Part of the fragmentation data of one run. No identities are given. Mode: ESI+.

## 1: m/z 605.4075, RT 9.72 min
- 605.400,100.0
- 225.074,24.1
- 603.449,21.3
- 603.508,21.0
- 493.274,17.9
- 586.519,17.3
- 602.478,13.7
- 545.377,13.6
- 602.444,13.4
- 585.511,13.3
- 545.513,11.7
- 432.243,11.5
- 207.064,11.2
- 603.304,10.9
- 282.328,10.5
- 601.468,8.6
- 603.338,8.1
- 408.246,7.8
- 251.090,7.7
- 320.281,7.7
- 246.145,7.5
- 433.246,7.5
- 251.129,7.4
- 125.037,7.2
- 133.083,7.2
- 205.047,7.2
- 445.368,7.2
- 572.513,7.2

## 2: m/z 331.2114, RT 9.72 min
- 331.211,100.0
- 125.097,22.0
- 208.070,20.2
- 275.170,18.7
- 249.102,17.5
- 95.085,17.2
- 252.765,15.7
- 123.080,13.1
- 219.094,13.1
- 329.201,12.3
- 109.060,11.6
- 329.208,10.8
- 261.127,9.7
- 315.155,9.0
- 326.736,9.0
- 328.050,7.8
- 231.188,6.3

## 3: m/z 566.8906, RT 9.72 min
- 226.950,100.0
- 362.924,77.2
- 565.351,75.1
- 117.093,60.1
- 564.364,53.7
- 563.366,42.1
- 564.550,39.5
- 565.312,30.5
- 564.474,29.2
- 282.303,27.9
- 563.495,26.6
- 564.431,25.3
- 228.957,23.6
- 349.121,23.2
- 564.885,23.2
- 215.143,22.3
- 351.173,22.3
- 439.202,22.3
- 466.531,22.3
- 223.157,21.5
- 227.956,21.5
- 345.345,21.5
- 363.925,21.0
- 563.840,20.6
- 179.179,20.2
- 132.989,19.7
- 278.176,19.7
- 259.034,19.3

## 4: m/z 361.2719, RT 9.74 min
- 217.081,100.0
- 135.114,97.9
- 203.165,97.9
- 305.215,95.8
- 328.184,93.8
- 90.977,91.7
- 359.246,91.7
- 135.084,89.6
- 158.961,89.6
- 226.950,89.6
- 303.177,87.5
- 181.085,85.5
- 221.117,85.5
- 347.328,79.2
- 361.271,79.2
- 305.131,77.1
- 153.055,72.9
- 153.124,72.9
- 209.080,72.9
- 261.109,68.8
- 299.201,68.8
- 271.151,66.7
- 346.338,66.7
- 167.067,62.5
- 301.177,60.4
- 359.201,58.3
- 295.193,54.2
- 313.198,54.2

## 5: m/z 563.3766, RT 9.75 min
- 563.370,100.0
- 226.952,96.6
- 561.379,63.4
- 561.342,61.5
- 561.453,49.3
- 151.148,46.3
- 282.321,43.4
- 158.965,40.0
- 500.455,40.0
- 431.339,36.1
- 520.580,36.1
- 561.458,35.1
- 561.299,32.7
- 524.329,32.2
- 414.273,30.7
- 532.823,30.7
- 561.245,30.2
- 548.583,28.8
- 207.136,27.8
- 252.877,27.3
- 197.082,26.8
- 321.239,26.3
- 411.176,26.3
- 180.961,25.4
- 377.290,25.4
- 311.204,24.9
- 419.357,24.4
- 203.142,23.9

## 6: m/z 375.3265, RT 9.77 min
- 265.086,100.0
- 122.062,98.2
- 170.961,96.4
- 373.309,94.6
- 317.290,92.8
- 111.080,90.9
- 275.102,90.9
- 235.097,83.7
- 170.085,81.9
- 317.219,81.9
- 263.119,80.0
- 262.139,78.2
- 274.181,78.2
- 123.082,74.6
- 109.102,72.8
- 177.026,72.8
- 163.114,70.9
- 183.107,70.9
- 235.130,69.1
- 273.128,65.5
- 287.161,63.7
- 373.218,63.7
- 219.097,60.0
- 253.102,60.0
- 326.226,60.0
- 187.085,58.2
- 289.013,58.2
- 289.148,54.6

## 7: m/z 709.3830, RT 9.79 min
- 466.535,100.0
- 709.379,63.7
- 226.950,53.1
- 467.530,35.1
- 705.518,29.8
- 631.563,24.5
- 510.593,22.0
- 616.582,20.8
- 706.463,20.8
- 575.432,20.4
- 377.299,20.0
- 476.450,20.0
- 122.097,19.6
- 237.204,19.6
- 261.093,18.8
- 294.947,18.8
- 496.338,18.8
- 186.122,18.4
- 224.978,18.4
- 243.949,18.4
- 286.308,18.4
- 533.461,18.4
- 707.428,18.4
- 130.088,18.0
- 159.974,18.0
- 421.258,18.0
- 707.394,18.0
- 127.131,17.6

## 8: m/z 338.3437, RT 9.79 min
- 320.330,100.0
- 299.318,68.4
- 121.091,58.9
- 321.162,53.7
- 249.143,44.2
- 149.084,43.2
- 318.169,43.2
- 135.119,42.1
- 137.099,42.1
- 282.221,42.1
- 127.109,41.1
- 107.086,40.0
- 156.136,40.0
- 219.197,38.9
- 123.040,37.9
- 291.148,36.8
- 296.329,35.8
- 111.117,32.6
- 239.126,31.6
- 321.330,31.6
- 202.822,30.5
- 276.019,25.3
- 335.220,20.0
- 259.256,14.7
- 277.742,13.7
- 297.331,13.7
- 128.139,5.3

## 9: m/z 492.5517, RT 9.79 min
- 492.551,100.0
- 242.279,18.5
- 490.535,18.4
- 490.305,10.1
- 270.316,9.3
- 489.329,9.3
- 485.556,8.5
- 125.137,7.9
- 330.879,7.9
- 447.223,7.9
- 334.313,7.7
- 235.050,7.5
- 400.299,7.5
- 490.415,7.4
- 109.067,7.3
- 414.483,7.3
- 490.373,7.1
- 323.184,7.0
- 179.105,6.9
- 190.989,6.9
- 265.179,6.9
- 332.231,6.9
- 374.275,6.7
- 423.229,6.7
- 110.108,6.6
- 181.197,6.6
- 334.171,6.6
- 335.220,6.6

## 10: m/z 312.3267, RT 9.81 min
- 312.325,100.0
- 295.022,10.9
- 109.102,10.2
- 109.065,9.5
- 112.116,8.5
- 170.111,8.5
- 199.072,8.5
- 114.127,7.8
- 126.123,7.8
- 200.997,7.8
- 179.137,7.6
- 91.057,7.5
- 144.079,7.5
- 107.972,7.3
- 295.333,7.3
- 266.296,7.1
- 182.090,6.9
- 286.238,6.9
- 111.044,6.5
- 115.045,6.5
- 81.953,6.2
- 149.128,6.2
- 181.082,6.2
- 271.291,6.2
- 240.143,6.0
- 294.313,6.0
- 257.145,5.8
- 125.867,5.6

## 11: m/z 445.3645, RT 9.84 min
- 445.360,100.0
- 443.328,76.1
- 443.337,72.6
- 385.219,31.0
- 289.272,25.2
- 172.108,23.4
- 150.087,23.0
- 243.936,23.0
- 405.359,23.0
- 347.149,21.7
- 196.971,21.2
- 325.040,21.2
- 359.223,21.2
- 431.358,21.2
- 346.170,20.8
- 359.170,20.8
- 387.206,20.8
- 139.111,19.9
- 263.158,19.9
- 303.183,19.9
- 431.308,19.9
- 330.184,19.5
- 309.176,19.0
- 137.055,18.6
- 180.057,18.6
- 203.173,18.6
- 235.117,18.6
- 261.104,18.6

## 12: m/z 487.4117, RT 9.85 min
- 487.411,100.0
- 484.534,36.6
- 233.147,18.5
- 485.391,18.5
- 427.322,14.5
- 484.836,13.8
- 226.173,13.3
- 160.095,12.6
- 232.099,12.4
- 445.330,12.1
- 419.314,11.9
- 158.961,11.4
- 205.118,11.2
- 305.033,11.2
- 420.253,11.2
- 467.400,11.2
- 255.300,10.9
- 387.271,10.9
- 109.102,10.7
- 122.095,10.7
- 139.108,10.7
- 425.184,10.7
- 485.788,10.7
- 229.161,10.4
- 235.123,10.4
- 273.067,10.4
- 279.129,10.4
- 375.218,10.4

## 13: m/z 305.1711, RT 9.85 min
- 151.074,100.0
- 161.096,97.8
- 111.077,93.6
- 127.070,91.5
- 95.064,89.3
- 202.153,89.3
- 303.304,87.2
- 106.061,85.1
- 139.078,85.1
- 267.033,85.1
- 288.190,85.1
- 107.070,83.0
- 290.194,83.0
- 123.073,80.8
- 237.102,80.8
- 259.236,72.3
- 289.249,61.7
- 232.227,31.9
- 227.021,25.5
- 303.193,21.3
- 162.121,19.1

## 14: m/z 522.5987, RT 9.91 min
- 522.597,100.0
- 520.358,10.2
- 480.513,9.9
- 520.401,9.3
- 519.563,7.3
- 520.308,7.0
- 264.141,6.0
- 475.765,5.6
- 520.587,5.6
- 359.269,5.4
- 379.170,5.4
- 519.390,5.4
- 481.242,5.3
- 461.127,5.2
- 265.141,5.1
- 275.131,5.0
- 426.664,4.9
- 293.145,4.8
- 338.346,4.8
- 472.575,4.8
- 519.306,4.7
- 54.954,4.6
- 98.916,4.6
- 195.057,4.6
- 282.318,4.6
- 461.256,4.6
- 183.094,4.5
- 193.075,4.5

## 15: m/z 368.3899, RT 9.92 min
- 368.388,100.0
- 158.152,46.8
- 119.090,37.0
- 237.106,30.1
- 303.184,30.1
- 298.290,28.3
- 164.078,27.7
- 213.091,27.7
- 155.066,26.0
- 186.114,26.0
- 150.088,24.9
- 172.169,24.9
- 144.135,24.3
- 231.004,24.3
- 170.109,23.7
- 231.134,23.1
- 92.974,22.5
- 158.172,22.0
- 191.067,22.0
- 149.060,21.4
- 184.889,20.8
- 284.299,20.2
- 313.120,20.2
- 268.307,19.7
- 366.361,19.7
- 233.056,19.1
- 350.369,18.5
- 301.132,17.9

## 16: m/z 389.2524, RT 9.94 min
- 389.250,100.0
- 98.013,9.1
- 387.226,9.1
- 331.190,8.1
- 249.117,8.0
- 263.172,7.6
- 245.219,7.3
- 274.111,7.3
- 296.194,7.3
- 161.129,7.1
- 275.130,7.1
- 355.359,7.1
- 325.226,6.9
- 238.148,6.7
- 387.310,6.7
- 324.226,6.6
- 291.195,6.4
- 333.215,6.4
- 387.174,6.3
- 319.171,6.2
- 123.081,6.0
- 177.097,5.9
- 197.044,5.7
- 261.114,5.7
- 315.183,5.7
- 324.272,5.7
- 190.121,5.6
- 329.189,5.6

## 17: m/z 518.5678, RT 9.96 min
- 518.564,100.0
- 516.443,34.7
- 516.545,30.4
- 515.433,25.3
- 270.313,25.0
- 516.368,11.7
- 335.218,10.9
- 226.943,9.3
- 175.034,8.6
- 515.381,8.0
- 235.129,7.6
- 243.298,7.5
- 271.308,7.1
- 429.350,7.0
- 458.409,6.8
- 179.063,6.7
- 306.246,6.7
- 401.297,6.7
- 428.352,6.7
- 433.322,6.6
- 448.311,6.6
- 125.097,6.4
- 261.142,6.4
- 293.171,6.4
- 514.507,6.4
- 179.099,6.2
- 361.201,6.2
- 429.420,6.2

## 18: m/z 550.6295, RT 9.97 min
- 550.622,100.0
- 497.275,38.9
- 498.287,28.8
- 548.324,22.0
- 548.382,15.9
- 256.264,15.3
- 364.180,13.5
- 547.431,13.3
- 487.417,11.8
- 226.994,11.6
- 492.550,11.4
- 534.553,11.3
- 489.399,10.9
- 491.245,10.7
- 125.139,10.3
- 183.006,10.3
- 272.258,10.3
- 547.346,10.3
- 111.117,10.0
- 272.130,10.0
- 363.159,10.0
- 495.272,10.0
- 138.070,9.8
- 325.153,9.8
- 123.037,9.6
- 277.147,9.4
- 161.131,9.2
- 303.223,9.2

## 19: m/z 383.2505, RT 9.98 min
- 315.208,100.0
- 342.222,46.1
- 317.207,38.1
- 316.210,34.4
- 344.220,27.9
- 245.129,27.7
- 175.054,21.4
- 259.149,20.8
- 340.355,19.9
- 273.163,18.8
- 340.201,16.0
- 217.102,14.3
- 343.222,13.4
- 132.965,12.8
- 231.114,12.8
- 341.352,12.8
- 89.942,12.5
- 130.969,12.5
- 236.009,11.9
- 298.172,11.3
- 177.038,11.2
- 189.093,10.8
- 229.101,10.8
- 194.096,9.5
- 284.183,9.5
- 91.942,9.3
- 213.145,9.3
- 255.106,9.3

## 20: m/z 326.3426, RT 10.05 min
- 326.340,100.0
- 126.133,52.2
- 116.107,46.1
- 308.333,43.3
- 256.260,39.9
- 284.292,38.8
- 257.267,30.3
- 271.187,29.8
- 280.296,29.2
- 215.127,28.1
- 287.128,28.1
- 227.154,27.5
- 271.151,27.5
- 130.132,25.9
- 178.159,25.9
- 270.284,25.9
- 208.106,25.3
- 111.118,23.6
- 187.216,23.6
- 140.144,23.0
- 154.885,23.0
- 237.106,21.4
- 154.967,20.2
- 322.906,19.7
- 129.053,19.1
- 259.087,19.1
- 154.165,18.5
- 228.229,18.0

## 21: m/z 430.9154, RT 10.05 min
- 158.965,100.0
- 429.260,41.5
- 90.978,33.7
- 429.313,28.9
- 226.956,23.7
- 288.158,23.3
- 137.100,21.5
- 223.090,21.1
- 285.145,21.1
- 56.953,20.0
- 123.082,19.3
- 148.049,18.9
- 303.184,18.9
- 315.181,18.9
- 279.161,18.5
- 189.162,18.2
- 203.063,18.2
- 413.355,18.2
- 216.115,17.4
- 293.210,17.0
- 249.191,16.7
- 252.760,16.7
- 429.216,16.7
- 184.890,16.3
- 249.106,16.3
- 429.361,16.3
- 289.182,15.9
- 109.098,15.6

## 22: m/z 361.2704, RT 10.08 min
- 361.267,100.0
- 158.963,62.7
- 95.083,52.7
- 103.062,50.0
- 155.068,46.4
- 205.050,46.4
- 359.341,46.4
- 188.110,44.6
- 215.144,43.6
- 321.139,40.0
- 297.129,37.3
- 331.228,37.3
- 231.189,36.4
- 231.146,35.4
- 359.201,35.4
- 123.078,34.5
- 193.080,34.5
- 207.056,34.5
- 315.167,34.5
- 90.972,33.6
- 301.174,33.6
- 317.180,33.6
- 109.102,32.7
- 293.169,32.7
- 303.198,32.7
- 301.094,30.9
- 237.039,30.0
- 291.193,29.1

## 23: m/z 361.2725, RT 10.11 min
- 359.205,100.0
- 158.959,38.0
- 90.977,37.3
- 217.107,33.8
- 359.247,32.4
- 138.099,31.7
- 209.074,31.7
- 123.042,31.0
- 227.076,31.0
- 199.145,30.3
- 287.158,29.6
- 311.119,28.9
- 240.085,28.2
- 313.187,28.2
- 255.148,26.8
- 273.137,26.8
- 305.135,26.8
- 197.128,26.0
- 169.033,24.6
- 219.135,24.6
- 302.173,23.2
- 180.087,22.5
- 303.195,22.5
- 103.015,21.8
- 163.070,21.8
- 213.102,21.8
- 186.122,21.1
- 314.220,21.1

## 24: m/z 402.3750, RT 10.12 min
- 150.090,100.0
- 402.373,46.0
- 132.080,25.8
- 105.070,11.5
- 133.083,9.9
- 135.077,8.4
- 331.211,8.1
- 151.097,7.8
- 283.246,7.7
- 134.090,7.0
- 257.136,5.9
- 132.098,5.1
- 207.097,5.1
- 335.242,5.1
- 269.322,4.9
- 344.204,4.9
- 400.240,4.7
- 275.124,4.6
- 119.085,4.4
- 161.114,4.1
- 153.060,4.1
- 174.130,4.1
- 222.995,4.1
- 287.806,4.1
- 125.118,3.9
- 238.263,3.8
- 257.114,3.8
- 313.198,3.8

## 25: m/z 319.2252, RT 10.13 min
- 317.187,100.0
- 132.078,57.3
- 106.070,55.2
- 184.886,45.8
- 235.139,45.8
- 185.133,43.8
- 279.117,42.7
- 191.067,40.6
- 261.154,38.5
- 262.155,36.5
- 299.191,34.4
- 148.924,33.3
- 231.867,33.3
- 148.063,32.3
- 261.105,16.7
- 197.906,15.6
- 317.680,15.6
- 281.189,13.5
- 297.252,5.2

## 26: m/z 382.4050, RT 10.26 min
- 382.406,100.0
- 137.100,75.4
- 158.151,64.0
- 91.056,57.9
- 148.073,49.1
- 235.146,49.1
- 229.172,46.5
- 194.095,45.6
- 111.118,43.8
- 158.816,43.0
- 97.109,42.1
- 127.031,40.4
- 195.099,40.4
- 380.168,38.6
- 104.992,36.8
- 123.041,36.8
- 315.194,36.8
- 345.310,36.8
- 380.463,36.8
- 163.150,36.0
- 299.302,35.1
- 309.150,35.1
- 116.101,34.2
- 121.101,34.2
- 221.115,34.2
- 350.374,34.2
- 364.172,34.2
- 130.124,33.3

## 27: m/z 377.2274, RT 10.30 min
- 375.229,100.0
- 319.181,58.8
- 377.228,57.9
- 205.121,52.6
- 333.236,48.2
- 360.121,46.5
- 149.096,44.7
- 261.148,43.8
- 350.159,43.0
- 177.163,42.1
- 308.229,41.2
- 291.168,40.4
- 140.044,38.6
- 329.263,37.7
- 317.225,36.8
- 203.102,36.0
- 291.251,36.0
- 317.172,36.0
- 320.142,36.0
- 321.209,36.0
- 132.992,35.1
- 263.122,35.1
- 287.134,35.1
- 319.114,35.1
- 375.157,35.1
- 106.948,34.2
- 193.033,34.2
- 223.095,34.2

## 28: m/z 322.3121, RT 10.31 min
- 322.307,100.0
- 110.053,5.2
- 194.084,5.1
- 124.072,4.6
- 126.087,4.5
- 320.276,4.5
- 131.084,4.1
- 263.085,4.1
- 207.086,4.0
- 257.932,4.0
- 202.115,3.8
- 251.153,3.8
- 167.066,3.6
- 292.983,3.6
- 320.162,3.3
- 183.063,3.1
- 303.137,3.1
- 261.110,2.9
- 247.075,2.8
- 296.749,2.5
- 312.850,2.5
- 121.058,2.0
- 222.170,1.7

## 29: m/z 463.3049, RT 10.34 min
- 123.038,100.0
- 461.266,81.2
- 335.170,77.6
- 193.082,65.5
- 403.317,52.7
- 393.206,49.1
- 242.283,44.8
- 401.300,40.0
- 460.481,38.8
- 243.283,35.8
- 345.093,35.8
- 405.291,35.2
- 151.069,34.6
- 460.298,34.6
- 223.207,33.9
- 405.213,32.7
- 261.107,31.5
- 375.325,31.5
- 357.210,29.7
- 201.954,29.1
- 402.291,28.5
- 407.247,28.5
- 408.229,28.5
- 319.213,27.9
- 335.288,27.9
- 420.056,27.9
- 461.362,27.9
- 293.130,27.3

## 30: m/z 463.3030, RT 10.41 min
- 463.299,100.0
- 249.146,22.4
- 461.321,20.2
- 461.276,19.6
- 461.364,18.9
- 189.087,14.3
- 461.212,14.3
- 401.301,12.8
- 403.318,12.4
- 460.348,12.0
- 105.094,11.8
- 238.748,11.4
- 401.267,11.4
- 251.124,10.8
- 291.128,10.8
- 396.216,10.8
- 111.132,10.4
- 403.282,10.4
- 209.117,10.2
- 237.149,10.2
- 319.175,10.2
- 121.061,10.0
- 235.087,10.0
- 389.302,10.0
- 289.208,9.8
- 393.156,9.8
- 194.991,9.6
- 205.082,9.6

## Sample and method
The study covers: Acropora, Porites
Instrument: maXis
Study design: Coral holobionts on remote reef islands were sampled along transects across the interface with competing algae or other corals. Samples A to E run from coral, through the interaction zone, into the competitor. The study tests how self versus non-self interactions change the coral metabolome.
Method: maXis qTOF positive mode
Extract: 70% methanol
Transect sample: D
Setting: Millennium island
Material: coral or algae tissue disc
Project: Southern Line Islands Coral Interactions metabolome
MassIVE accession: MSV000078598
